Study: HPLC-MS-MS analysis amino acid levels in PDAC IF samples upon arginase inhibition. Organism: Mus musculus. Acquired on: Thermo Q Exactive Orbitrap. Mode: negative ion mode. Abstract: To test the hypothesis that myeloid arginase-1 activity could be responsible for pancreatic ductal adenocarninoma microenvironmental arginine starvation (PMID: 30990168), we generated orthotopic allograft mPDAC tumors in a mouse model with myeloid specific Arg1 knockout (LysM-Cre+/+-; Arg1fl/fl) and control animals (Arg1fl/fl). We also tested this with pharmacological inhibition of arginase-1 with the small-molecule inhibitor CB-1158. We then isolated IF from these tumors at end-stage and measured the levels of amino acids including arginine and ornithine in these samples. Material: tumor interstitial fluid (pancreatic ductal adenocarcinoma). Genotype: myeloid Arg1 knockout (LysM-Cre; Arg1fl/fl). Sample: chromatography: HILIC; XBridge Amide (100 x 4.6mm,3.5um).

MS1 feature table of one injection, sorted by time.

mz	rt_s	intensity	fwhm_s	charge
217.8359	272	3.6e4	34	-
268.0311	272	3.1e4	26	-
201.1134	272	2.6e4	9	-
360.7150	273	3.2e5	42	-
362.7147	273	2.9e5	39	-
414.2138	273	2.9e5	16	1
171.0777	273	5.1e4	20	-
420.2973	273	4.7e4	33	-
165.8375	273	4.5e4	30	-
360.1304	273	4.3e4	33	-
214.0333	273	4.3e4	20	-
188.9517	275	1.6e5	20	-
227.0329	275	1.2e5	36	-
190.9487	275	9.4e4	26	-
162.8392	275	4.0e4	29	-
201.9818	275	4.0e4	31	-
149.0245	275	3.8e4	29	-
164.0355	275	3.5e4	44	-
186.1137	275	2.7e4	36	-
230.0073	275	2.4e4	7	-
135.0759	276	4.7e4	44	-
202.0511	277	1.6e5	36	-
156.9977	277	9.3e4	10	-
121.0392	277	3.6e4	63	-
359.1904	277	3.5e4	7	-
209.0820	277	3.4e4	24	-
88.9940	277	2.3e4	22	-
261.8127	279	1.7e5	39	-
148.9704	279	3.9e4	60	-
309.2801	279	3.5e4	11	-
238.9868	279	2.5e4	22	-
257.8193	280	8.3e4	21	-
287.0022	280	6.8e4	24	-
219.9775	280	6.8e4	43	-
255.2190	280	4.8e4	45	-
163.8405	280	4.0e4	36	-
228.2051	280	3.8e4	39	-
139.0514	280	3.7e4	69	-
313.0787	280	3.3e4	27	-
110.9758	282	1.7e5	57	-
130.9923	282	7.5e4	47	-
417.2992	282	7.3e4	77	-
141.0122	282	7.1e4	42	-
182.9302	282	6.4e4	29	-
225.1608	282	4.9e4	30	-
158.1269	282	2.9e4	36	-
255.2221	283	3.3e4	30	-
159.9923	283	3.3e4	26	-
226.8013	285	3.1e5	26	-
259.8131	285	2.1e5	39	-
153.8687	285	2.1e5	47	-
225.9267	285	1.4e5	34	-
216.8805	285	9.6e4	22	-
255.8222	285	7.7e4	26	-
228.7987	285	7.2e4	21	-
175.0249	285	6.5e4	21	-
353.0736	285	6.3e4	13	-
189.8617	285	4.7e4	30	-
190.8595	285	4.5e4	33	-
336.9104	285	4.2e4	11	-
118.0412	285	3.3e4	65	-
247.8924	285	2.3e4	10	-
243.8993	286	4.3e5	16	-
318.7375	286	1.6e5	23	-
89.0276	286	6.0e4	29	-
218.8765	286	5.0e4	17	-
124.9841	286	4.6e4	43	-
224.8036	287	4.6e5	26	-
316.7394	287	4.0e5	20	-
245.8949	287	1.9e5	13	-
156.9976	287	9.9e4	9	-
215.8377	287	7.4e4	37	-
226.8302	287	5.5e4	20	-
126.9013	287	4.7e4	7	-
156.9854	287	4.4e4	29	-
111.9614	287	3.7e4	50	-
280.2001	287	2.7e4	14	-
104.0353	287	2.5e4	35	-
115.0401	289	7.4e5	16	-
197.8081	289	5.9e5	24	-
195.8110	289	4.4e5	24	-
465.1665	289	2.5e5	16	-
199.8051	289	2.5e5	27	-
201.8022	289	5.7e4	26	-
353.2337	289	4.0e4	29	-
193.8157	289	3.1e4	10	-
417.5537	289	2.6e4	37	-
79.0304	289	2.3e4	16	-
140.0355	289	2.3e4	10	-
61.0202	290	5.5e4	14	-
60.0197	290	4.6e4	13	-
214.0334	290	3.1e4	7	-
97.0407	290	3.1e4	36	-
129.0507	292	5.7e4	49	-
91.0506	292	4.2e4	66	-
288.1565	293	2.1e5	27	-
401.2414	293	1.3e5	32	1
374.2218	293	7.0e4	30	-
256.9707	293	6.5e4	17	-
169.8774	293	6.0e4	39	-
129.0607	293	5.0e4	10	-
116.0255	293	4.2e4	63	-
142.0411	293	4.0e4	67	-
466.1703	293	3.9e4	11	-
270.7783	293	3.6e4	9	-
355.2243	293	3.3e4	20	-
100.0039	293	2.6e4	17	-
61.9899	295	6.3e4	20	-
268.7789	295	3.8e4	11	-
262.1410	295	3.2e4	32	-
303.0723	296	5.8e5	22	1
132.8680	296	4.4e5	56	-
194.9061	296	3.0e4	20	-
158.9392	297	5.0e5	42	-
155.8658	297	1.2e5	47	-
65.0160	297	5.4e4	23	-
231.1756	297	3.1e4	27	-
138.8602	297	3.0e4	13	-
223.7981	297	2.3e4	14	-
169.8341	299	1.9e5	26	-
136.8632	299	1.2e5	60	-
109.0043	299	6.6e4	60	-
134.8893	299	4.9e4	26	-
193.0871	299	2.2e4	13	-
149.9946	300	3.2e5	139	-
134.8652	300	3.0e5	55	-
191.1078	300	6.0e4	36	-
125.9002	303	1.7e5	56	-
127.0514	303	5.9e4	91	-
156.9447	303	2.8e4	20	-
220.0179	303	2.6e4	13	-
86.0251	303	2.5e4	22	-
114.9207	303	2.1e4	7	-
241.0307	303	2.0e4	14	-
132.9003	305	3.6e5	42	-
248.9734	305	1.8e5	62	-
167.8777	305	1.3e5	33	-
159.9393	305	8.2e4	30	-
161.9137	305	6.8e4	37	-
255.2469	305	3.8e4	41	-
154.8689	305	3.2e4	20	-
396.2783	305	2.8e4	14	-
174.8398	305	2.8e4	23	-
213.1861	305	2.7e4	30	-
309.2801	305	2.6e4	22	-
416.3106	305	2.5e4	10	-
290.0601	305	2.5e4	14	-
359.2232	305	2.2e4	7	-
367.3586	305	2.1e4	14	-
160.9355	306	9.1e4	29	-
60.0198	306	4.5e4	14	-
172.8426	306	2.9e4	17	-
61.9704	306	2.8e4	43	-
61.9826	306	2.6e4	27	-
92.0256	307	4.8e4	55	-
134.8898	307	4.3e4	19	-
353.2106	307	3.2e4	9	-
147.9631	307	2.7e4	12	-
241.1446	307	2.1e4	7	-
61.9919	307	2.1e4	13	-
60.0045	307	1.7e4	12	-
237.0082	309	5.4e5	35	1
167.8369	309	1.8e5	26	-
171.8317	309	9.5e4	25	-
156.9978	309	8.5e4	12	-
141.0117	309	7.5e4	27	-
263.0158	309	7.5e4	25	-
254.0154	309	6.8e4	55	-
138.8902	309	5.9e4	46	-
429.2498	309	5.3e4	25	-
364.8432	309	4.2e4	6	-
331.2646	309	3.8e4	20	-
296.2312	309	3.8e4	14	-
321.8505	309	3.2e4	7	-
87.0454	309	3.2e4	63	-
173.8291	309	2.9e4	13	-
434.2666	309	2.9e4	29	-
420.2971	309	2.8e4	9	-
417.0891	309	2.7e4	14	-
180.0879	309	2.2e4	14	-
298.2471	309	1.9e4	7	-
135.8949	310	8.3e5	40	1
143.9915	310	2.8e5	57	-
159.9655	310	2.4e5	47	-
164.9381	310	6.0e4	23	-
263.8914	310	4.8e4	13	-
62.9853	310	4.7e4	26	-
235.9638	310	3.5e4	25	-
158.8710	310	3.5e4	52	-
308.9114	310	3.5e4	17	-
135.0200	310	2.6e4	23	-
134.8523	310	2.0e4	12	-
91.0303	312	2.6e5	77	-
63.9925	312	7.8e4	56	-
134.8900	312	4.3e4	14	-
160.8686	313	3.3e4	40	-
157.0622	313	2.9e4	13	-
69.0095	315	3.1e5	91	-
105.9604	315	4.7e4	66	-
211.8508	315	3.5e4	6	-
312.8022	315	3.1e4	10	-
139.9162	315	2.2e4	6	-
119.9471	316	9.1e5	12	-
219.0147	316	3.3e5	29	-
121.9441	316	3.2e5	10	-
271.2278	316	3.0e5	17	1
137.9180	316	2.8e5	12	-
208.9747	316	9.9e4	7	-
209.8538	316	5.5e4	9	-
150.0020	316	3.0e4	13	-
193.8795	316	2.9e4	9	-
92.9280	318	7.1e5	7	-
94.9251	318	3.9e5	7	-
134.9435	318	3.3e5	9	-
130.9574	318	3.1e5	7	-
187.0401	318	1.1e5	19	-
85.0299	319	6.6e5	13	-
115.0038	319	5.7e5	11	-
71.0139	319	4.3e5	30	-
216.0150	319	4.1e5	10	-
118.9696	319	3.8e5	16	-
158.9120	319	3.8e5	53	-
269.2122	319	3.7e5	16	1
98.0247	319	3.7e5	16	-
135.9452	319	3.7e5	6	-
160.9115	319	3.4e5	53	-
135.9711	319	2.7e5	72	-
117.9288	319	2.6e5	7	-
394.2818	319	2.0e5	9	-
311.1690	319	1.6e5	7	-
391.9780	319	1.5e5	6	-
114.9363	319	1.4e5	26	-
156.0015	319	1.4e5	11	-
325.1845	319	1.3e5	11	-
137.9407	319	1.3e5	6	-
114.9342	319	1.3e5	4	-
169.8776	319	1.2e5	32	-
83.0142	319	1.0e5	10	-
124.0017	319	6.9e4	144	-
94.9807	319	6.8e4	14	-
200.0200	319	5.4e4	7	-
339.2002	319	5.4e4	7	-
398.0319	319	5.3e4	30	-
94.0298	319	5.3e4	63	-
94.9906	319	5.0e4	9	-
120.0166	319	4.6e4	14	-
96.0092	319	4.4e4	50	-
165.0195	320	7.6e5	7	-
177.0406	320	4.6e5	7	-
277.1577	320	3.8e5	6	-
151.0402	320	2.9e5	9	-
265.1809	320	2.4e5	7	-
301.0518	320	1.7e5	7	-
299.2593	320	1.7e5	7	-
163.1130	320	1.7e5	6	-
293.1760	320	1.3e5	9	-
152.9960	320	7.6e4	6	-
249.0777	322	8.7e5	6	-
447.1349	322	4.9e5	4	-
275.1418	322	4.5e5	6	-
369.2292	322	4.4e5	4	-
205.0354	322	3.1e5	10	-
163.0402	322	3.0e5	6	-
135.0760	322	2.8e5	6	-
181.0507	322	2.7e5	6	-
497.1675	322	2.6e5	6	-
247.0724	322	2.5e5	4	-
236.0785	322	2.5e5	6	-
126.9361	322	2.0e5	6	-
251.1418	322	1.8e5	6	-
227.1655	322	1.7e5	7	-
449.1511	322	1.7e5	4	-
249.1262	322	1.7e5	4	-
315.2545	322	1.5e5	8	-
313.2386	322	1.4e5	7	-
191.0563	322	1.3e5	11	-
229.1809	322	1.3e5	6	-
209.0953	322	1.1e5	8	-
167.1079	322	1.0e5	6	-
384.9983	322	9.7e4	7	-
155.1079	322	8.5e4	7	-
207.1026	322	7.9e4	6	-
190.9488	323	7.9e5	6	-
333.1112	323	6.4e5	7	-
253.1447	323	5.5e5	6	-
211.1340	323	5.3e5	6	-
333.2075	323	5.1e5	7	1
183.1028	323	3.6e5	7	-
353.2340	323	2.7e5	8	-
171.0777	323	2.5e5	6	-
483.1770	323	2.4e5	7	-
141.0922	323	2.4e5	7	-
164.0355	323	2.2e5	7	-
335.2233	323	2.1e5	7	-
201.1499	323	2.0e5	7	-
335.1084	323	1.6e5	7	-
227.0329	323	1.6e5	7	-
315.1968	323	1.6e5	6	-
156.0456	323	1.6e5	6	-
285.2072	323	1.4e5	7	-
201.1133	323	1.2e5	8	-
199.1341	323	1.1e5	13	-
287.2230	323	1.1e5	7	-
481.1876	323	1.1e5	6	-
233.1182	323	1.1e5	6	-
337.2384	323	9.9e4	8	-
250.1449	323	9.7e4	6	-
251.1291	323	9.7e4	6	-
178.0512	323	9.6e4	6	-
379.2496	323	9.2e4	7	-
281.1763	323	8.1e4	6	-
209.1182	323	8.1e4	8	-
227.1289	323	7.7e4	7	-
363.2546	323	7.3e4	7	-
174.0562	323	7.3e4	11	-
169.0871	323	7.2e4	50	-
126.0561	323	7.1e4	10	-
146.0249	323	5.7e4	116	-
349.2027	323	5.1e4	8	-
101.0607	325	3.7e5	11	-
173.1184	325	3.1e5	8	-
226.1451	325	2.8e5	6	-
209.0821	325	1.9e5	6	-
114.0197	325	1.9e5	8	-
389.1928	325	1.8e5	7	-
329.2339	325	1.2e5	6	-
250.1661	325	1.0e5	6	-
467.2030	325	9.0e4	7	-
255.1603	325	7.9e4	23	-
95.0251	325	7.3e4	66	-
127.0766	325	6.7e4	36	-
313.1295	325	6.2e4	10	-
271.1914	325	4.6e4	8	-
355.2241	326	3.3e5	7	-
487.2370	326	2.8e5	6	-
349.2391	326	7.6e4	7	-
135.0048	326	6.0e4	8	-
153.0194	326	5.5e4	8	-
349.1062	326	3.9e4	6	-
315.2182	326	3.5e4	7	-
115.0765	327	7.6e5	14	1
498.2898	327	3.4e5	14	-
327.0394	327	1.2e5	10	-
222.1138	327	1.0e5	8	-
164.9864	327	9.2e4	14	-
80.9655	327	7.4e4	7	-
214.1452	327	6.1e4	8	-
308.0084	327	6.0e4	6	-
264.0671	327	5.7e4	17	-
361.1807	329	9.1e5	6	1
225.1610	329	5.6e5	10	1
121.0408	329	5.3e5	10	-
79.9576	329	3.6e5	8	-
136.0118	329	2.2e5	8	-
271.1664	329	1.5e5	9	-
268.1667	329	1.4e5	10	-
181.0620	329	1.1e5	10	-
331.1919	329	8.3e4	10	-
232.9893	329	6.6e4	7	-
321.1381	329	5.0e4	13	-
113.0609	329	4.9e4	36	-
251.2018	329	4.1e4	7	-
255.2190	329	3.9e4	34	-
359.1902	330	4.1e5	11	1
288.1565	330	2.0e5	7	-
257.1760	330	1.5e5	18	1
127.1131	330	5.6e4	9	-
430.3183	330	4.6e4	7	-
293.1527	330	2.9e4	6	-
283.2481	330	2.6e4	6	-
474.2645	332	2.3e5	14	1
237.0981	332	1.2e5	10	-
115.0353	332	6.8e4	10	-
175.0249	332	6.8e4	17	-
208.9751	332	6.4e4	14	-
87.0454	332	4.5e4	33	-
396.2786	332	3.9e4	13	-
269.0246	332	3.8e4	7	-
171.8744	332	3.3e4	24	-
341.2086	333	4.8e5	9	1
183.0664	333	2.5e5	11	-
204.1242	333	1.0e5	11	-
267.0276	333	1.0e5	13	-
240.1009	333	8.5e4	11	-
266.1607	333	7.8e4	10	-
272.0386	333	5.2e4	8	-
106.0410	333	3.2e4	17	-
118.0412	333	2.8e4	26	-
326.1109	333	2.6e4	11	-
254.9817	335	2.5e5	16	-
208.9348	335	1.3e5	19	-
393.2290	335	6.6e4	10	-
253.0749	335	4.6e4	10	-
210.9316	335	4.5e4	21	-
160.0404	336	1.1e5	14	-
213.0172	336	9.8e4	13	-
307.0673	336	5.7e4	14	-
61.0202	336	5.1e4	20	-
245.1183	336	4.6e4	9	-
247.0377	336	4.0e4	9	-
